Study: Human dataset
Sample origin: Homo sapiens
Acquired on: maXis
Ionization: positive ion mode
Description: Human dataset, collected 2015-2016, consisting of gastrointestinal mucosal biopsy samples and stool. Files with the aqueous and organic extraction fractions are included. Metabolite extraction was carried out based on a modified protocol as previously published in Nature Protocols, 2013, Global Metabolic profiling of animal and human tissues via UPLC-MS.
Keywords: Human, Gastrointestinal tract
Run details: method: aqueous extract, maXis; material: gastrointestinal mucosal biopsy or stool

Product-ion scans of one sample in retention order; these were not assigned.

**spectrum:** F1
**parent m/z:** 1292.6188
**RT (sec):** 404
#MZ	Intensity
912.8077	0.462
684.8582	0.644
656.5830	0.660
649.3456	0.447
284.1236	0.652
226.1133	0.403
199.1793	0.527
189.1209	0.631
183.1485	0.390
173.1276	0.379
136.0763	0.616
129.1032	0.655
120.0811	1.000
110.0718	0.657

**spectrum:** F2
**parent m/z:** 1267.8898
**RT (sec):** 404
#MZ	Intensity
730.8828	0.487
685.1141	0.414
677.6170	0.478
656.6055	0.410
340.1634	0.356
284.1213	0.856
249.1630	0.383
226.1195	0.399
191.1160	1.000
143.1178	0.399
136.0741	0.658
129.1030	0.845
120.0814	0.998
110.0702	0.658

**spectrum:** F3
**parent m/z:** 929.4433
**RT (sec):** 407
#MZ	Intensity
813.1035	0.298
237.1234	0.224
215.1356	0.265
183.1475	0.369
173.1251	0.227
169.1348	0.245
159.0920	0.350
157.0945	0.274
136.0756	0.390
130.1052	0.244
130.0653	0.266
129.1016	1.000
120.0815	0.467
110.0704	0.853

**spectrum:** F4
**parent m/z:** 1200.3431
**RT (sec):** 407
#MZ	Intensity
649.3402	0.393
632.3162	0.324
284.1203	0.609
235.1110	0.304
226.1522	0.322
226.1152	0.424
189.1230	0.568
185.0886	0.356
183.1466	0.338
159.0903	0.373
136.0748	0.892
129.1027	0.578
120.0805	1.000
110.0712	0.302

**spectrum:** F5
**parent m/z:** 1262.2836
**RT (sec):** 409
#MZ	Intensity
660.1028	0.222
302.2050	0.235
284.1213	0.463
244.1020	0.265
219.1169	0.232
204.0836	0.228
191.1193	0.224
189.1216	0.241
185.1311	0.334
136.0749	0.259
129.1012	0.687
120.0812	1.000
110.0705	0.420
103.0546	0.236

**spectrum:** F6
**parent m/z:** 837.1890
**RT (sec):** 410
#MZ	Intensity
355.1963	0.196
298.1367	0.252
284.1283	0.252
237.1336	0.357
235.1098	0.198
167.1148	0.241
167.0815	0.192
166.0596	0.339
159.0905	0.244
136.0749	0.853
129.1022	0.816
120.0809	0.581
110.0702	1.000
102.0550	0.234

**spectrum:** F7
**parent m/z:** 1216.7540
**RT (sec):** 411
#MZ	Intensity
684.8659	0.451
684.6116	0.276
284.1225	0.319
191.1163	0.222
173.1283	0.260
171.1092	0.231
157.1334	0.220
136.0742	0.475
129.1026	0.525
120.0795	1.000
115.0900	0.307
110.0718	0.350
103.0544	0.308
101.0706	0.296

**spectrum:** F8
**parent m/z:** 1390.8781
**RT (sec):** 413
#MZ	Intensity
470.2243	0.512
357.1367	1.000
302.2029	0.322
284.1244	0.324
266.1612	0.438
246.1068	0.426
244.0914	0.583
236.1338	0.349
152.0563	0.380
138.0526	0.542
136.0739	0.395
129.1030	0.479
120.0808	0.661
102.0541	0.339

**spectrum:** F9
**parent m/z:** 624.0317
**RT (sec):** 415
#MZ	Intensity
624.0329	0.025
622.0295	1.000
558.0156	0.042
541.0082	0.018
540.0050	0.115
477.9880	0.048
475.9920	0.037
455.9862	0.027
415.9704	0.021
413.9749	0.021
393.9696	0.039
351.9590	0.018
331.9532	0.020
289.9420	0.012

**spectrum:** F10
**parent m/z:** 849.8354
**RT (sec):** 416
#MZ	Intensity
258.1048	0.428
237.1259	0.377
227.0980	0.494
215.1384	0.368
214.1177	0.347
200.1021	0.507
185.0907	0.379
169.0944	0.347
167.0824	0.360
136.0744	0.644
129.1012	1.000
120.0793	0.919
110.0715	0.526
102.0540	0.324

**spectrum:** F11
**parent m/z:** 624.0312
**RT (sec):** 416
#MZ	Intensity
624.0325	0.023
622.0295	1.000
558.0156	0.038
541.0070	0.015
540.0052	0.110
477.9881	0.052
475.9925	0.028
457.9814	0.012
455.9861	0.028
415.9715	0.018
413.9760	0.021
393.9702	0.033
351.9592	0.011
331.9527	0.015

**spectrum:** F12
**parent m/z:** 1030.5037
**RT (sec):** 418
#MZ	Intensity
622.0278	0.336
475.2809	0.389
369.1386	0.518
347.2293	0.436
245.0947	0.396
217.0781	0.433
216.1345	0.348
202.0831	0.336
197.1289	0.404
159.0902	0.467
136.0759	0.499
129.0992	0.832
120.0801	1.000
110.0748	0.387

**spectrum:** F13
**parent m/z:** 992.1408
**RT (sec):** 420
#MZ	Intensity
357.1689	0.533
357.1388	0.358
245.0951	0.353
244.0923	1.000
229.0823	0.327
227.1040	0.394
201.1233	0.344
199.1066	0.427
187.0697	0.403
136.0761	0.400
133.0607	0.356
129.1025	0.538
120.0804	0.698
110.0720	0.371

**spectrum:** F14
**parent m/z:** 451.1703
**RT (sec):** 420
#MZ	Intensity
451.1731	0.421
415.2997	0.217
414.2989	1.000
340.2702	0.257
339.2656	0.496
321.2573	0.551
231.1703	0.260
215.1786	0.262
201.1656	0.556
175.1453	0.269
163.1104	0.332
159.1145	0.354
149.1323	0.327
147.1157	0.344

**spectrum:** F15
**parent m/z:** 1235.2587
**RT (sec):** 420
#MZ	Intensity
656.8478	0.261
603.5680	0.240
397.2046	0.240
357.1367	0.566
244.0945	0.552
240.0958	0.272
212.1011	0.248
189.1248	0.318
187.1448	0.234
141.1016	0.333
136.0724	0.343
129.1027	0.606
120.0807	1.000
102.0528	0.232

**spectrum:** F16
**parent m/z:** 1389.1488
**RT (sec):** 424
#MZ	Intensity
656.3296	0.392
571.2689	0.457
470.2247	0.487
458.1889	0.570
357.1795	0.406
357.1385	0.467
284.1268	0.400
247.0746	0.420
246.1072	0.475
245.0971	0.426
244.0905	1.000
229.0811	0.430
136.0757	0.562
120.0791	0.616

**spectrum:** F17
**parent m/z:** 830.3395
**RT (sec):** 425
#MZ	Intensity
326.1812	0.151
213.0875	0.341
186.0858	0.162
171.1110	0.148
159.0902	0.604
155.0810	0.184
142.0636	0.163
136.0759	0.323
132.0809	0.231
130.0645	0.146
129.1012	1.000
120.0805	0.610
110.0705	0.192
104.0506	0.171

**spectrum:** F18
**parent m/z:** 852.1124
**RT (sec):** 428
#MZ	Intensity
372.2299	0.294
314.1643	0.249
214.1526	0.239
213.1580	0.354
212.1047	0.258
207.1176	0.241
197.1276	0.241
187.0735	0.239
159.0899	0.343
137.0773	0.274
136.0738	0.575
129.1025	1.000
120.0784	0.699
110.0705	0.370

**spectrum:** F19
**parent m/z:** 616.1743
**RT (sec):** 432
#MZ	Intensity
616.1750	1.000
614.1747	0.105
610.1639	0.099
559.1605	0.112
558.1632	0.121
557.1616	0.359
519.0108	0.089
367.9477	0.079
366.8352	0.085
344.2667	0.080
305.9028	0.087
296.1636	0.081
244.0585	0.086
145.1034	0.079

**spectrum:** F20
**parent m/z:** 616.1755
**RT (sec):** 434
#MZ	Intensity
616.1741	1.000
614.1797	0.065
601.1547	0.009
559.1656	0.031
558.1645	0.165
558.0154	0.018
557.1614	0.454
556.1664	0.009
555.1656	0.032
544.1417	0.008
543.1442	0.011
540.0054	0.011
498.1489	0.039
497.1378	0.008

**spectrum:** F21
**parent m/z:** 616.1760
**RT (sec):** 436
#MZ	Intensity
616.1760	1.000
614.1794	0.073
559.1700	0.035
558.1647	0.151
557.1619	0.502
556.1681	0.010
555.1660	0.036
544.1479	0.006
543.1504	0.006
499.1489	0.011
498.1491	0.036

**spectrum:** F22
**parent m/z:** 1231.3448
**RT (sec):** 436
#MZ	Intensity
1231.3397	0.463
1229.3445	0.163
1225.9767	0.093
685.3628	0.088
617.1704	0.201
616.1703	0.581
615.1666	1.000
613.1725	0.191
572.1821	0.086
571.1761	0.247
498.1504	0.122
201.0794	0.089
136.0765	0.102
120.0807	0.131

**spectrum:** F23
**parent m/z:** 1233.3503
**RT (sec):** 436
#MZ	Intensity
1233.3376	0.074
1231.3514	0.307
617.1779	0.151
616.1719	0.482
615.1685	1.000
597.1539	0.080
572.1776	0.068
571.1801	0.313
498.1497	0.079
159.0905	0.070
136.0737	0.103
129.0998	0.068
104.0511	0.066
101.0750	0.067

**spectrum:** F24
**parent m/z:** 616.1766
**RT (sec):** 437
#MZ	Intensity
616.1766	1.000
614.1785	0.062
560.1702	0.007
559.1673	0.026
558.1658	0.144
557.1626	0.429
556.1697	0.009
555.1666	0.024
543.1451	0.010
499.1490	0.013
498.1495	0.034

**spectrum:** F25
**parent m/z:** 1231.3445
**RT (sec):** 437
#MZ	Intensity
1231.3478	0.385
1229.3434	0.068
617.1750	0.204
616.1725	0.672
615.1671	1.000
613.1683	0.066
597.1525	0.084
572.1813	0.083
571.1744	0.278
498.1485	0.069
226.1160	0.058
136.0760	0.065
129.1008	0.061
120.0822	0.079

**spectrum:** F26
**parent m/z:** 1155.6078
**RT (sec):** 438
#MZ	Intensity
907.4883	0.533
795.4008	0.630
794.3992	0.596
522.1282	0.729
317.2154	0.533
315.1280	0.586
242.1473	0.508
235.0205	0.559
231.0432	0.542
204.1329	0.938
183.1487	0.644
136.0757	1.000
129.1014	0.819
120.0804	0.880

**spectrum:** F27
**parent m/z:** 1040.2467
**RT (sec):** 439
#MZ	Intensity
794.4049	0.593
631.3369	0.329
616.1707	0.271
522.1296	0.300
326.1705	0.352
315.1286	0.513
244.0926	0.270
235.0182	0.389
204.1329	0.363
185.1288	0.295
136.0761	0.624
129.1023	0.538
120.0800	1.000
110.0717	0.317

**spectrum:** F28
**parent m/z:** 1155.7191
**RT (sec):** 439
#MZ	Intensity
1091.6123	0.500
1020.5623	0.614
907.4877	0.683
794.4000	1.000
522.1317	0.741
393.0893	0.539
315.1273	0.707
280.0426	0.629
235.0201	0.758
204.1336	0.940
183.1478	0.528
136.0746	0.906
129.1004	0.625
120.0812	0.795

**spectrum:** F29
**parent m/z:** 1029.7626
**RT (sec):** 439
#MZ	Intensity
755.3979	0.479
675.6769	0.423
399.2018	0.498
362.2022	0.457
356.1873	0.409
315.1259	0.469
272.1234	0.463
271.1410	0.407
245.0769	0.434
234.1078	0.421
230.0776	0.475
200.1018	0.732
129.1018	1.000
120.0797	0.689

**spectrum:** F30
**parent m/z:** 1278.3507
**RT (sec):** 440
#MZ	Intensity
1233.3512	0.216
1232.3456	0.422
1231.3463	0.275
794.4001	0.080
617.1724	0.269
616.1713	0.668
615.1658	1.000
613.1660	0.104
571.1779	0.252
326.1727	0.087
171.1155	0.080
143.1204	0.077
129.1001	0.078
120.0792	0.121

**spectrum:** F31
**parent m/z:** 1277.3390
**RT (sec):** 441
#MZ	Intensity
1233.3610	0.220
1232.3477	0.309
1231.3431	0.450
1230.3572	0.140
1020.5526	0.114
617.1749	0.193
616.1718	0.693
615.1674	1.000
572.1790	0.125
571.1755	0.187
326.1657	0.113
223.0222	0.108
204.1305	0.119
129.1019	0.183

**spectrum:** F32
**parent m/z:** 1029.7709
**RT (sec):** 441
#MZ	Intensity
755.7199	0.530
675.6783	0.447
652.3375	0.571
616.1708	0.629
416.2257	0.502
328.1618	0.500
315.1284	0.467
271.1391	0.492
200.1364	0.457
200.1027	1.000
169.0984	0.492
136.0728	0.640
129.1020	0.843
120.0809	0.650

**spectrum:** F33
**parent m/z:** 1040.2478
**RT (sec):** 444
#MZ	Intensity
794.4019	0.569
631.3398	0.362
591.2737	0.297
522.1312	0.354
388.2527	0.301
315.1277	0.387
284.1978	0.352
235.0195	0.365
204.1329	0.351
183.1483	0.310
157.1317	0.318
136.0760	0.917
129.1013	0.713
120.0812	1.000

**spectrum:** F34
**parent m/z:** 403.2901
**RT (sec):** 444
#MZ	Intensity
403.2915	1.000
379.2350	0.093
353.9503	0.152
329.9533	0.103
319.9706	0.113
238.0006	0.094
229.9284	0.098
225.9282	0.135
189.0158	0.091
187.0098	0.166
169.0182	0.104
164.0650	0.093
163.0431	0.096
116.9690	0.156

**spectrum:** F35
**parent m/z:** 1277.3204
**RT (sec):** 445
#MZ	Intensity
1233.3495	0.253
1232.3546	0.477
1231.3440	0.658
1092.6189	0.287
617.1758	0.401
616.1736	0.696
615.1672	1.000
426.2345	0.247
326.1697	0.354
223.0147	0.378
130.0633	0.308
129.0998	0.310
120.0800	0.279
104.0551	0.262

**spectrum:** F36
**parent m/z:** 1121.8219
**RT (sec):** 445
#MZ	Intensity
1020.5737	0.407
907.4880	0.484
794.4012	0.809
454.2270	0.516
326.1696	0.926
315.1276	0.537
314.1134	0.497
286.1205	0.382
244.0920	0.514
217.0633	0.424
204.1330	0.532
183.1492	0.583
136.0754	1.000
120.0807	0.951

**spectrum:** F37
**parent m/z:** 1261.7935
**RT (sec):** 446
#MZ	Intensity
1091.6051	0.505
1020.5704	0.494
907.4893	0.658
794.4025	0.711
631.3398	0.452
616.1761	0.461
454.2273	0.753
326.1696	1.000
315.1265	0.643
314.1165	0.937
204.1346	0.824
136.0757	0.657
129.1024	0.539
120.0790	0.501

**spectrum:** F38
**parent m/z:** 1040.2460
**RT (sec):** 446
#MZ	Intensity
907.4903	0.185
795.4082	0.197
794.4019	0.228
616.1746	0.172
478.1948	0.222
326.1695	0.246
315.1308	0.184
313.1863	0.221
215.1376	0.184
204.1323	0.237
143.1188	0.263
136.0752	1.000
129.1029	0.296
120.0803	0.351

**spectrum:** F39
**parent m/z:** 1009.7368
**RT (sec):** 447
#MZ	Intensity
907.4843	0.459
794.4013	0.444
525.2655	0.370
428.2121	0.496
326.1696	0.750
315.1257	0.679
314.1180	0.546
244.0927	0.570
242.1493	0.362
185.1269	0.365
183.1486	0.695
136.0753	1.000
129.1015	0.603
120.0801	0.980

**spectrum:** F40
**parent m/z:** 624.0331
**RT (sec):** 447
#MZ	Intensity
624.0322	0.024
622.0291	1.000
558.0153	0.041
541.0081	0.012
540.0049	0.130
477.9878	0.051
475.9914	0.033
455.9865	0.026
415.9707	0.017
413.9752	0.020
393.9695	0.033
351.9568	0.015
331.9528	0.021
289.9407	0.013

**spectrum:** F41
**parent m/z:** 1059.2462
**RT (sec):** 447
#MZ	Intensity
737.7062	0.423
709.3661	0.416
709.0310	0.401
676.0170	0.369
651.9995	0.396
351.2042	0.453
328.1635	0.428
271.1384	0.408
258.1085	0.669
240.1316	0.513
200.1383	0.369
200.1012	1.000
155.0826	0.391
129.1017	0.909

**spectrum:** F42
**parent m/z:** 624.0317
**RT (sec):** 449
#MZ	Intensity
624.0327	0.024
622.0294	1.000
558.0148	0.038
541.0079	0.018
540.0052	0.123
477.9877	0.052
475.9925	0.028
455.9862	0.029
415.9703	0.018
413.9763	0.020
393.9687	0.030
351.9593	0.012
331.9526	0.021
289.9431	0.011

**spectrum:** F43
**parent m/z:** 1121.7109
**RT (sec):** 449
#MZ	Intensity
795.4052	0.609
794.3997	0.951
631.3419	0.633
454.2280	0.594
326.1691	0.943
315.1293	0.789
314.1154	0.846
244.0923	0.782
242.1487	0.523
204.1343	1.000
183.1477	0.843
136.0748	0.888
129.1017	0.614
120.0816	0.617

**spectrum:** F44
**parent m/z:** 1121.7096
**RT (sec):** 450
#MZ	Intensity
1091.6074	0.373
907.4860	0.411
794.4033	0.483
631.3364	0.353
326.1697	1.000
315.1280	0.634
314.1150	0.370
284.1957	0.364
244.0922	0.551
211.1420	0.572
183.1479	0.441
136.0753	0.694
129.1013	0.420
120.0802	0.649

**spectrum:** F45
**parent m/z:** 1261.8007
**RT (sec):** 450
#MZ	Intensity
1091.6099	0.297
907.4866	0.525
794.4037	0.801
741.3248	0.550
525.2617	0.517
454.2300	0.306
429.1778	0.304
427.2010	0.413
326.1701	1.000
314.1161	0.606
204.1334	0.609
183.1476	0.330
136.0751	0.573
120.0802	0.408

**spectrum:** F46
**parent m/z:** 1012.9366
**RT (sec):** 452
#MZ	Intensity
907.4843	0.436
631.3310	0.400
525.2641	0.329
326.1689	0.791
315.1308	0.467
314.1169	0.365
284.1960	0.396
244.0909	0.721
204.1337	0.345
185.1271	0.307
183.1493	0.392
136.0752	0.854
129.1024	0.871
120.0808	1.000

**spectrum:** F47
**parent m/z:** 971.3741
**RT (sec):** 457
#MZ	Intensity
652.3410	0.322
651.9976	0.395
368.1917	0.339
329.1483	0.335
271.1401	0.672
258.1084	0.481
257.1228	0.393
244.0924	0.390
240.0977	0.572
228.1301	0.354
200.1019	1.000
129.1013	0.926
120.0804	0.337
101.0717	0.393

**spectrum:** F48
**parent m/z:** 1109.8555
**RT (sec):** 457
#MZ	Intensity
804.4217	0.399
676.0146	0.367
655.3332	0.370
593.9752	0.309
287.1353	0.351
271.1377	0.424
260.1972	0.317
257.1197	0.626
243.1449	0.344
240.0964	0.459
200.1017	1.000
129.1015	0.372
120.0808	0.395
102.0558	0.363

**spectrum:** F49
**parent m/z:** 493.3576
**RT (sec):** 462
#MZ	Intensity
367.0670	0.061
338.2150	0.065
331.2152	0.083
277.1145	0.078
267.1713	0.159
266.1728	0.538
250.2298	0.062
250.1770	1.000
240.0996	0.063
197.9207	0.066
184.0727	0.082
120.0054	0.061
105.1101	0.066
65.0489	0.062

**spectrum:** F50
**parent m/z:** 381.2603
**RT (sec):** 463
#MZ	Intensity
381.2588	1.000
377.9200	0.075
331.2146	0.104
313.9475	0.118
297.9859	0.094
276.9855	0.086
271.2460	0.079
267.9356	0.082
248.0368	0.084
204.8883	0.079
173.0767	0.105
171.0602	0.516
152.8887	0.075
131.0848	0.074

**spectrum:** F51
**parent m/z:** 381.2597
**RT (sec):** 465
#MZ	Intensity
381.2606	1.000
311.9465	0.145
307.9466	0.155
300.1516	0.120
236.8764	0.122
201.0821	0.111
183.1024	0.120
173.0789	0.111
171.0621	0.540
168.8581	0.111
157.0358	0.108
147.0807	0.109
140.9975	0.116
116.9676	0.108

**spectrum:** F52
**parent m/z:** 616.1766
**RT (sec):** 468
#MZ	Intensity
616.1741	1.000
614.1765	0.100
558.1635	0.194
557.1626	0.462
555.1635	0.058
540.0016	0.076
498.1500	0.050
493.1570	0.041
489.1381	0.045
455.9886	0.045
438.1870	0.050
437.1913	0.140
388.1201	0.044
119.0862	0.042

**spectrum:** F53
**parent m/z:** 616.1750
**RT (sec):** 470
#MZ	Intensity
616.1742	1.000
614.1769	0.073
559.1695	0.050
558.1643	0.220
557.1609	0.318
555.1583	0.084
540.0024	0.072
516.1530	0.061
499.1544	0.048
477.9743	0.052
473.4842	0.044
437.1862	0.082
191.0958	0.043
183.0111	0.048

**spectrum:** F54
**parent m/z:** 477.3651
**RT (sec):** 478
#MZ	Intensity
477.3627	0.514
400.6889	0.086
378.1493	0.071
324.2301	0.068
313.2118	0.070
275.1724	0.080
260.9387	0.074
251.1776	0.275
250.1769	1.000
238.2184	0.069
216.0475	0.068
181.1683	0.071
121.0705	0.078
119.0818	0.069

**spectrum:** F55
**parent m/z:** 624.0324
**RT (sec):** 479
#MZ	Intensity
624.0312	0.024
622.0292	1.000
558.0146	0.044
541.0068	0.018
540.0045	0.113
477.9880	0.049
475.9920	0.030
455.9861	0.024
415.9707	0.019
413.9750	0.020
393.9693	0.033
351.9579	0.014
331.9522	0.023
289.9411	0.014

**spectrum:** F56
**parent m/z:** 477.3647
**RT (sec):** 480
#MZ	Intensity
477.3635	0.542
395.7070	0.057
365.0402	0.055
295.1005	0.052
265.9654	0.054
251.1790	0.230
250.1765	1.000
213.9810	0.057
184.0722	0.057
176.9895	0.054
133.0638	0.063
125.9926	0.049
125.9747	0.065
61.0918	0.056

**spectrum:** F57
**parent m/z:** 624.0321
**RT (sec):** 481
#MZ	Intensity
624.0321	0.023
622.0292	1.000
558.0146	0.049
541.0058	0.018
540.0051	0.128
477.9875	0.060
475.9928	0.030
455.9859	0.034
415.9712	0.017
413.9747	0.021
393.9698	0.032
351.9583	0.012
331.9530	0.022
289.9434	0.014

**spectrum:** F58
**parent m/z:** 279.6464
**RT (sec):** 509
#MZ	Intensity
210.9685	0.151
198.9659	0.301
192.9568	0.160
184.0721	1.000
180.9562	0.336
166.0633	0.155
162.9462	0.411
154.9409	0.251
136.9306	0.544
135.9228	0.151
131.0011	0.258
118.9204	0.345
112.9913	0.227
104.1061	0.219

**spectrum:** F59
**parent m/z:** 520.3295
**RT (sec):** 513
#MZ	Intensity
520.3276	0.159
518.3102	0.032
502.3183	0.038
460.2407	0.036
459.2368	0.115
337.2661	0.034
314.2697	0.045
313.2669	0.186
258.1037	0.021
185.0730	0.059
184.0698	1.000
146.9785	0.195
124.9969	0.072
104.1053	0.182

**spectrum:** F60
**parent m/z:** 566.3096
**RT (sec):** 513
#MZ	Intensity
566.3135	0.062
550.3206	0.031
508.2425	0.105
507.2389	0.398
361.2676	0.048
258.1046	0.026
185.0724	0.059
184.0692	1.000
181.0232	0.032
173.1308	0.024
146.9792	0.110
124.9977	0.059
105.1086	0.027
104.1048	0.301
